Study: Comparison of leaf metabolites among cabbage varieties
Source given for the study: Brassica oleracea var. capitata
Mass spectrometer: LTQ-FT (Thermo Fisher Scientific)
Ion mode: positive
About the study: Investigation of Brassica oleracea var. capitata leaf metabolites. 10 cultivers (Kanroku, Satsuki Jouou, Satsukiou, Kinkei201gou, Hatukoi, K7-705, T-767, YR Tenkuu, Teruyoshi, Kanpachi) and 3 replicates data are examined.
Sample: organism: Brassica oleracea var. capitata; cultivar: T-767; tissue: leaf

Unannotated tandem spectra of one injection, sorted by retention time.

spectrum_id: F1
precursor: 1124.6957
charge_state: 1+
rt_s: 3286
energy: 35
mz_values: [1066.5983, 1065.6274, 1106.6968, 1105.8619, 995.6090, 1096.6985, 994.6195, 1038.5918]
intensity_values: [100, 47, 21, 12, 7, 4, 4, 3]

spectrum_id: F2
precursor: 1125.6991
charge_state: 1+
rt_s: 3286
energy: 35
mz_values: [1067.6643, 1066.9038, 1107.6721, 1066.1230, 1106.7296, 996.6160, 1097.6180, 1039.6396, 995.6860, 1068.4025, 864.5835, 1038.6465, 1063.7571]
intensity_values: [100, 62, 30, 15, 14, 8, 5, 4, 4, 2, 2, 2, 2]

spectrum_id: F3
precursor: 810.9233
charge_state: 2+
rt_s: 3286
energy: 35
mz_values: [736.5803, 680.0541, 1164.5934, 666.0840, 787.8964, 722.5922, 788.4995, 737.4985, 1165.5684, 1221.5670, 1065.4795, 793.1723, 680.9218, 1066.5026, 801.7977, 994.4533, 1222.6045, 793.8275]
intensity_values: [100, 51, 18, 14, 13, 11, 10, 10, 10, 7, 7, 7, 5, 4, 4, 4, 4, 3]

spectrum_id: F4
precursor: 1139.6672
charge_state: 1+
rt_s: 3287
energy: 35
mz_values: [1081.5619, 1121.6248, 1010.5001, 1082.6206, 1053.6924]
intensity_values: [100, 40, 4, 4, 3]

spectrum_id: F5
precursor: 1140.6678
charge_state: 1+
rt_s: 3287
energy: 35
mz_values: [1082.5648, 1081.5813, 1122.6007, 1121.5698, 1011.6061, 1112.6893, 1054.7117, 1010.5173]
intensity_values: [100, 49, 41, 15, 4, 3, 3, 2]

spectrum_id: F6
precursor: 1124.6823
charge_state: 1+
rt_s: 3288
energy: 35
mz_values: [1066.6631, 1065.6580, 1106.6455, 1105.7603, 995.5826, 994.5804, 1096.6094, 1038.1023, 1067.6862, 1038.8362, 864.4709]
intensity_values: [100, 37, 26, 10, 7, 3, 3, 2, 2, 2, 2]

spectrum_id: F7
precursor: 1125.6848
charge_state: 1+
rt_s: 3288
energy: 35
mz_values: [1067.6458, 1066.6877, 1107.6448, 1106.6805, 1065.9662, 995.8036, 996.7341, 1097.7827, 1039.7098, 1038.6252, 1096.7275, 995.0903, 1063.7312, 864.5569]
intensity_values: [100, 90, 28, 23, 15, 6, 5, 4, 4, 4, 4, 3, 2, 2]

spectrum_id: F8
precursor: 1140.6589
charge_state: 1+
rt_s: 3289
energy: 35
mz_values: [1082.5997, 1081.5822, 1122.6401, 1121.6130, 1011.5786, 1010.5909, 1054.5837, 1112.4761, 1111.5034]
intensity_values: [100, 62, 41, 23, 4, 3, 2, 2, 2]

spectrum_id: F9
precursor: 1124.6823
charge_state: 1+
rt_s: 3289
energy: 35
mz_values: [1065.6603, 1066.6260, 1106.6644, 1105.6545, 994.5221, 995.6050, 1037.8053, 1095.7344, 1096.7783, 1038.6606, 863.4751, 864.4899]
intensity_values: [100, 95, 24, 23, 8, 7, 4, 3, 3, 3, 3, 2]

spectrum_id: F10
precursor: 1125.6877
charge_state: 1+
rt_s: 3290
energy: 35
mz_values: [1067.6233, 1066.5938, 1107.7280, 1106.7960, 996.6052, 995.6095, 1039.6172, 1097.7366]
intensity_values: [100, 49, 24, 12, 6, 4, 3, 3]

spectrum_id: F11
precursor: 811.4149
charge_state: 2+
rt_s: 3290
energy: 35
mz_values: [736.9783, 680.1328, 736.2820, 1165.5906, 680.8891, 788.1999, 722.8141, 1164.5056, 666.4638, 1065.4518, 802.0671, 1222.6075, 1066.4243, 793.4904, 1221.5741, 788.9290, 723.5867, 728.5672]
intensity_values: [100, 49, 37, 20, 19, 18, 17, 16, 14, 9, 8, 7, 7, 7, 6, 6, 5, 5]

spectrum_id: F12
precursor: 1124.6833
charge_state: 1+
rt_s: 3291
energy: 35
mz_values: [1066.6252, 1065.6509, 1106.6909, 1105.6355, 995.6986, 994.5392, 1096.6204, 1038.6166, 1095.6533, 1037.5748, 863.4562]
intensity_values: [100, 66, 28, 15, 6, 5, 5, 4, 3, 2, 2]

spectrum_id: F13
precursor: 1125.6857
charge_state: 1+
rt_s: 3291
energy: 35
mz_values: [1067.6200, 1066.5797, 1107.6268, 1106.6301, 996.7286, 995.6277, 1039.7568, 1097.6687, 1038.7439, 865.4346]
intensity_values: [100, 76, 29, 17, 8, 5, 5, 3, 3, 2]

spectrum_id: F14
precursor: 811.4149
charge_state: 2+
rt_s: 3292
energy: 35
mz_values: [736.5992, 680.5744, 679.8460, 737.5063, 788.0753, 1164.5264, 666.1375, 1165.5737, 723.0480, 1065.4536, 793.5782, 1221.5503, 789.0547, 801.7469, 1222.6090, 1066.4225, 994.4550, 722.2715]
intensity_values: [100, 29, 25, 20, 16, 16, 14, 11, 9, 7, 7, 6, 6, 5, 5, 5, 4, 4]

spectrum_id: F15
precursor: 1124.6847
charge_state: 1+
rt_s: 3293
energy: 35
mz_values: [1066.6317, 1065.6497, 1106.6624, 1105.7748, 995.5444, 994.5790, 1096.7234, 1038.7218, 1095.6184, 1037.6787, 1062.8397]
intensity_values: [100, 76, 23, 21, 7, 6, 4, 4, 3, 3, 2]

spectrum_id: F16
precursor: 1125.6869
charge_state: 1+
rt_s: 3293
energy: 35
mz_values: [1066.6226, 1067.6406, 1107.6730, 1106.6519, 995.7517, 996.7456, 1038.6455, 1096.6516, 1097.7343, 1039.7294, 995.0066, 864.6161]
intensity_values: [100, 91, 25, 23, 7, 5, 5, 3, 3, 3, 2, 2]

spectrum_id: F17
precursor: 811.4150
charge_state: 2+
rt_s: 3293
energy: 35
mz_values: [736.5787, 680.1168, 737.4219, 1164.5288, 722.6085, 788.5685, 1165.5737, 787.8581, 665.8409, 680.9645, 1065.5024, 666.5746, 1221.5853, 801.7222, 794.0739, 1222.5631, 1066.5518, 793.3914]
intensity_values: [100, 46, 16, 14, 12, 11, 11, 10, 9, 8, 8, 8, 7, 6, 6, 5, 5, 4]

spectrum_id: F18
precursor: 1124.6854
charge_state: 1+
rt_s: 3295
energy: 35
mz_values: [1065.6506, 1066.6105, 1106.6616, 1105.6543, 994.5471, 995.5848, 1096.6379, 1037.6135, 1038.6487, 1095.6500, 898.5381, 863.4585]
intensity_values: [100, 95, 22, 22, 7, 6, 4, 3, 3, 3, 2, 2]

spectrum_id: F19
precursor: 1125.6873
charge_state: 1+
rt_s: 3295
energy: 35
mz_values: [1067.6642, 1066.8289, 1107.6427, 1106.6331, 1066.0347, 996.5452, 995.5604, 1097.5579, 1039.7035, 1038.8030, 1096.6130]
intensity_values: [100, 86, 33, 15, 12, 7, 6, 5, 5, 2, 2]

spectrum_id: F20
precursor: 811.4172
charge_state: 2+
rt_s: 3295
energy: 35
mz_values: [736.6307, 680.4722, 679.7823, 737.4532, 788.1880, 1164.5315, 722.7553, 1165.5592, 666.0977, 793.2881, 1065.4026, 1066.4580, 1221.5869, 1222.5867, 1166.5464, 801.8222, 727.6974, 681.5009]
intensity_values: [100, 35, 27, 22, 19, 17, 14, 13, 12, 10, 8, 7, 6, 6, 5, 4, 4, 3]

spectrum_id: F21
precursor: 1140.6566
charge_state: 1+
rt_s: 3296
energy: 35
mz_values: [1082.6118, 1081.5779, 1122.6316, 1121.6150, 1011.6598, 1112.6624, 1054.6924, 1010.4989]
intensity_values: [100, 55, 42, 18, 3, 3, 3, 2]

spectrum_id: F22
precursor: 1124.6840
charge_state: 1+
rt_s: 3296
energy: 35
mz_values: [1065.6239, 1066.6095, 1105.6160, 1106.6367, 994.5457, 995.6530, 1037.6509, 1095.6216, 1038.6406, 1096.6033, 863.5289, 898.5383, 864.5537]
intensity_values: [100, 92, 24, 24, 8, 7, 4, 3, 3, 3, 2, 2, 2]

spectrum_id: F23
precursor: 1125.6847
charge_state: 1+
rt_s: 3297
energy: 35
mz_values: [1067.6379, 1066.7404, 1066.1372, 1107.6279, 1106.6133, 995.5243, 996.6885, 1038.6230, 1096.5936, 1097.6794, 1039.7063, 864.4982]
intensity_values: [100, 98, 29, 27, 26, 10, 7, 4, 4, 4, 3, 3]

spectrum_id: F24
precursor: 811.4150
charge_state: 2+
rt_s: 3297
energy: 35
mz_values: [736.8636, 680.2101, 788.5095, 681.0098, 666.1584, 1165.5975, 1164.5640, 722.7723, 794.0471, 1066.5123, 793.3235, 1222.5540, 737.9067, 1065.4666, 1221.6116, 723.4722, 787.9045, 667.0787]
intensity_values: [100, 43, 16, 14, 12, 12, 10, 10, 6, 6, 6, 6, 5, 4, 4, 4, 4, 4]

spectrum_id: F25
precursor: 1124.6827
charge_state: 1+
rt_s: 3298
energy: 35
mz_values: [1066.6002, 1065.6727, 1106.6154, 1105.6658, 995.5941, 1096.5643, 994.6001, 1038.6538, 1095.6038, 1037.7263, 1062.7888]
intensity_values: [100, 64, 23, 14, 6, 5, 4, 3, 2, 2, 2]

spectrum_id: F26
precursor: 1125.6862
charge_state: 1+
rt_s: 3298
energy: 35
mz_values: [1067.6219, 1066.5427, 1107.8080, 1106.8645, 996.6437, 1039.6699, 995.6555, 1097.7213, 1038.5732]
intensity_values: [100, 46, 24, 9, 6, 4, 4, 3, 2]

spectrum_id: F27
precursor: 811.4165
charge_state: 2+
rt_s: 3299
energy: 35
mz_values: [736.6438, 680.1172, 737.5025, 1165.5337, 788.5403, 1164.4475, 793.6190, 680.9908, 722.6862, 666.5331, 1065.4554, 801.7579, 787.8320, 665.8381, 1066.4966, 1222.5706, 728.1107, 1221.5461]
intensity_values: [100, 69, 26, 20, 20, 18, 15, 14, 13, 10, 8, 7, 7, 7, 6, 6, 6, 5]

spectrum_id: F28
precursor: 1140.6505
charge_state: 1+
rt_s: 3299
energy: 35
mz_values: [1081.5870, 1082.5869, 1121.6274, 1122.6721, 1010.4651, 1011.5903, 1112.7463, 1111.7061, 1053.6000, 1054.7791]
intensity_values: [100, 84, 39, 33, 5, 4, 3, 3, 2, 2]

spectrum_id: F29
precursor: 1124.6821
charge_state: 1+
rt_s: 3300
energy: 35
mz_values: [1066.6443, 1065.6550, 1106.6478, 1105.6885, 995.6987, 994.6357, 1037.6367, 1096.7555, 1038.6498, 1095.6155, 864.5096, 1067.6631, 863.4124, 898.4900]
intensity_values: [100, 88, 25, 20, 7, 7, 3, 3, 3, 3, 2, 2, 2, 2]

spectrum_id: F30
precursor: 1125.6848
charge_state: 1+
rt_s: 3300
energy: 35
mz_values: [1066.5625, 1067.6111, 1107.6639, 1106.6818, 995.6892, 996.6398, 1096.5883, 1097.7317, 1039.6702, 1038.7926, 864.4974]
intensity_values: [100, 82, 22, 19, 8, 6, 4, 3, 3, 3, 2]
